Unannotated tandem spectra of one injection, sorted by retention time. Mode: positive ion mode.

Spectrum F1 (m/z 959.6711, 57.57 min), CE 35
[377.2150, 68%] | [895.0171, 100%]

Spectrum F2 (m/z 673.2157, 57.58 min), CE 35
[201.9857, 93%] | [331.0620, 17%] | [453.7990, 27%] | [455.2441, 18%] | [490.1605, 16%] | [539.3630, 62%] | [545.1910, 50%] | [572.7827, 29%] | [574.8591, 42%] | [627.3393, 98%] |
[645.5540, 54%] | [655.0575, 100%]

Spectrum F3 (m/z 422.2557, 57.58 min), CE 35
[141.0303, 12%] | [145.1579, 71%] | [149.0118, 16%] | [183.1166, 17%] | [207.1512, 13%] | [295.1616, 15%] | [318.0584, 12%] | [322.0842, 13%] | [333.3260, 23%] | [333.9714, 20%] |
[336.8954, 74%] | [340.2867, 12%] | [353.3713, 31%] | [369.3176, 17%] | [372.0929, 43%] | [373.2273, 33%] | [379.1184, 14%] | [387.4326, 32%] | [391.2554, 100%] | [403.9740, 24%] |
[404.7051, 23%] | [405.4195, 13%]

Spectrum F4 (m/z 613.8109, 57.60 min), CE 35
[300.8682, 35%] | [330.9720, 82%] | [337.2389, 52%] | [397.2999, 35%] | [434.2841, 49%] | [437.0582, 24%] | [454.8934, 14%] | [455.4991, 14%] | [495.5468, 23%] | [513.9986, 14%] |
[515.5164, 13%] | [516.7398, 26%] | [586.7065, 100%] | [595.1920, 72%] | [596.3452, 79%] | [604.4180, 39%]

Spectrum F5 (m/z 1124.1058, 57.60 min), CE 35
[491.1791, 100%]

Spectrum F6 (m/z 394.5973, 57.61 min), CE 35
[195.2187, 6%] | [219.2236, 15%] | [220.9351, 7%] | [223.2014, 5%] | [253.8151, 3%] | [260.2758, 6%] | [263.9140, 5%] | [265.2696, 5%] | [281.8856, 8%] | [319.3287, 4%] |
[327.3448, 10%] | [330.8063, 7%] | [333.2435, 5%] | [335.3984, 5%] | [338.3161, 4%] | [345.0948, 7%] | [347.4122, 3%] | [348.2250, 17%] | [351.0410, 17%] | [366.1333, 5%] |
[376.2530, 16%] | [377.3637, 100%]

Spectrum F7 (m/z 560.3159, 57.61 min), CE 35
[258.1547, 60%] | [322.7755, 9%] | [344.7886, 15%] | [357.8707, 44%] | [479.3704, 34%] | [486.1282, 35%] | [524.1583, 34%] | [530.5724, 68%] | [542.4766, 100%] | [543.3259, 69%]

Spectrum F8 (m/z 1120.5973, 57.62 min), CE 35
[676.9390, 100%] | [824.9824, 91%]

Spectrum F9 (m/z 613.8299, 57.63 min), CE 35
[495.4385, 45%] | [507.3414, 53%] | [568.1631, 60%] | [593.5416, 18%] | [596.3565, 20%] | [606.1423, 100%]

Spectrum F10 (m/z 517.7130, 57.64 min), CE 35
[291.8940, 26%] | [397.2341, 9%] | [459.3969, 8%] | [460.3442, 38%] | [480.9272, 26%] | [482.1870, 16%] | [499.2757, 21%] | [499.9297, 100%] | [504.9052, 14%]

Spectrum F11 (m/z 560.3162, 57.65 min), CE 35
[426.3936, 100%] | [428.4075, 27%] | [485.4464, 24%] | [542.2452, 26%] | [543.5445, 41%]

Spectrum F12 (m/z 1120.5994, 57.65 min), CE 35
[323.2478, 100%] | [584.9071, 91%] | [597.7566, 56%]

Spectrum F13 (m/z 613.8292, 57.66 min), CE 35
[242.0855, 11%] | [255.2465, 28%] | [311.1339, 8%] | [342.2816, 23%] | [393.2421, 11%] | [478.8804, 15%] | [483.4327, 24%] | [502.0350, 25%] | [515.3707, 15%] | [517.9748, 19%] |
[548.5221, 27%] | [551.3132, 21%] | [565.2440, 29%] | [567.9833, 20%] | [572.2444, 27%] | [574.3080, 23%] | [575.6486, 13%] | [578.0291, 11%] | [583.2331, 20%] | [593.3170, 41%] |
[595.1912, 100%] | [596.3909, 36%]

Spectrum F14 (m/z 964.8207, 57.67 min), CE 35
[539.6167, 33%] | [589.0880, 67%] | [921.0104, 100%]

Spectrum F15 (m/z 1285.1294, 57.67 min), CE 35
[397.5457, 46%] | [911.5308, 26%] | [1020.8521, 100%] | [1266.8608, 72%]

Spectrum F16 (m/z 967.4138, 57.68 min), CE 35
[508.8215, 43%] | [799.0904, 100%] | [834.5327, 21%] | [949.1915, 52%]

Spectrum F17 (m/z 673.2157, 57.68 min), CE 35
[568.4156, 28%] | [628.9866, 70%] | [645.3145, 61%] | [654.9465, 100%]

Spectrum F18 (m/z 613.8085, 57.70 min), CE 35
[330.0071, 25%] | [349.0355, 44%] | [367.3753, 33%] | [380.7153, 51%] | [411.4840, 31%] | [469.4979, 85%] | [499.1578, 36%] | [504.6932, 15%] | [513.3233, 41%] | [514.9496, 23%] |
[568.2686, 100%] | [594.4850, 26%] | [595.2332, 51%] | [605.9614, 60%]

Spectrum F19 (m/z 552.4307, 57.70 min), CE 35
[297.1754, 17%] | [313.1870, 42%] | [322.0179, 17%] | [330.9685, 52%] | [394.0838, 29%] | [464.4830, 26%] | [516.1278, 17%] | [522.7342, 100%] | [535.2582, 94%]

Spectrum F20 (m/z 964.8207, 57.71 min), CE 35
[692.1480, 18%] | [884.8480, 21%] | [902.3203, 12%] | [928.7842, 21%] | [944.4373, 36%] | [946.5355, 58%] | [950.2562, 100%]

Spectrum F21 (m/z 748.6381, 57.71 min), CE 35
[693.6450, 100%] | [703.4133, 15%] | [730.8590, 16%]

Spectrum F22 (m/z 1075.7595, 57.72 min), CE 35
[750.2787, 100%]

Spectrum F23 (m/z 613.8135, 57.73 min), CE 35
[220.8130, 59%] | [237.7736, 34%] | [499.1216, 24%] | [550.9124, 42%] | [577.3176, 31%] | [595.3061, 100%] | [599.0472, 57%]

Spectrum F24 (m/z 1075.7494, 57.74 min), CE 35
[286.8620, 43%] | [483.6625, 100%] | [754.3454, 66%] | [1009.6315, 58%]

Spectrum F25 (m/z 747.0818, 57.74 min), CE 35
[435.7379, 100%]

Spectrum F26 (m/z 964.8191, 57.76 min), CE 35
[911.8099, 100%]

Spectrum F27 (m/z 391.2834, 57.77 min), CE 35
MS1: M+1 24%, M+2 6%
[136.9399, 12%] | [140.9254, 21%] | [148.9751, 85%] | [149.8811, 100%] | [167.0124, 11%] | [183.0242, 5%] | [185.1006, 4%] | [187.1637, 7%] | [195.0281, 10%] | [217.0465, 20%] |
[223.1390, 8%] | [278.8781, 20%] | [280.1080, 68%] | [282.7686, 20%] | [291.8723, 10%] | [328.8550, 31%] | [343.2001, 15%] | [356.1667, 15%] | [361.1709, 27%] | [362.6665, 18%] |
[375.2314, 26%] | [382.7509, 30%]

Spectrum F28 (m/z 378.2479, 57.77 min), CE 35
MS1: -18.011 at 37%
[123.0709, 17%] | [149.0485, 24%] | [156.9130, 13%] | [162.8694, 19%] | [165.0912, 30%] | [182.9693, 13%] | [228.8137, 16%] | [233.2742, 12%] | [243.1002, 14%] | [281.1566, 16%] |
[304.1077, 12%] | [309.2436, 14%] | [311.3539, 16%] | [312.1948, 14%] | [319.2446, 13%] | [322.1747, 13%] | [329.1763, 17%] | [337.2659, 38%] | [342.8663, 30%] | [351.1789, 17%] |
[359.6545, 26%] | [360.6614, 100%]

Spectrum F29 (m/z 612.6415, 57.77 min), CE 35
[478.3231, 24%] | [496.4225, 30%] | [515.9775, 83%] | [567.4703, 27%] | [577.2593, 14%] | [592.3595, 35%] | [594.1776, 23%] | [595.4929, 100%]

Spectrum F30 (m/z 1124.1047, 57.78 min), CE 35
[681.5236, 42%] | [736.6926, 18%] | [1095.4180, 100%]

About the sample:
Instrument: LTQ-FT (Thermo Fisher Scientific)
Sample: a blank or control run
Study: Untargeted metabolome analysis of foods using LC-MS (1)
